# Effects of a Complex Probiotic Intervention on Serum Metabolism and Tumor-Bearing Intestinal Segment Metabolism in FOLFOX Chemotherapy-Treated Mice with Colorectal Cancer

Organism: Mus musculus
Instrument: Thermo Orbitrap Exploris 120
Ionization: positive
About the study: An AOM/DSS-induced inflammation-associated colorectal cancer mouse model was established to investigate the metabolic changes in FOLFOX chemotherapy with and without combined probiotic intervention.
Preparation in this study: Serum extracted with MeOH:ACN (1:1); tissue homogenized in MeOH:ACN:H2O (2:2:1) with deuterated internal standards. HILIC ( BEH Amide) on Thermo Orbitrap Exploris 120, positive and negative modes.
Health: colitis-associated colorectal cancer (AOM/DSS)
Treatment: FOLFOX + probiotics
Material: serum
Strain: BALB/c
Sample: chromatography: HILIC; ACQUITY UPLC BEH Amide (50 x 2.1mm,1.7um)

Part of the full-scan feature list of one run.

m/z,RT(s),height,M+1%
466.329,111,6.9e6,26
1005.687,111,5.0e6,-
578.417,111,4.5e6,37
496.340,112,1.4e9,27
991.672,112,1.3e8,52
526.292,112,3.4e7,31
518.322,112,2.9e7,27
534.295,112,1.5e7,27
1021.626,112,7.3e6,65
1063.672,112,1.4e8,60
1135.672,112,3.0e7,67
1087.672,112,2.8e7,67
590.321,112,2.1e7,27
550.386,112,2.1e7,37
552.402,112,1.6e7,33
606.295,112,1.5e7,27
502.292,112,1.3e7,26
494.325,112,8.0e6,32
572.371,112,5.8e6,37
118.186,112,5.1e6,-
795.429,112,4.4e6,-
568.339,113,9.9e8,34
1039.672,113,4.2e7,57
1111.672,113,2.6e7,58
482.324,113,8.9e6,27
719.569,113,3.8e6,30
538.386,114,3.6e7,31
566.322,114,1.1e7,30
1022.711,114,5.0e6,-
121.301,114,4.6e6,-
113.301,114,4.5e6,-
582.294,114,4.4e6,32
438.298,114,4.2e6,-
544.339,114,4.3e8,32
1091.703,114,1.3e8,62
546.353,114,9.0e7,27
562.326,114,3.2e7,31
1061.748,114,6.0e6,59
1073.749,114,4.0e6,48
524.371,115,3.9e9,29
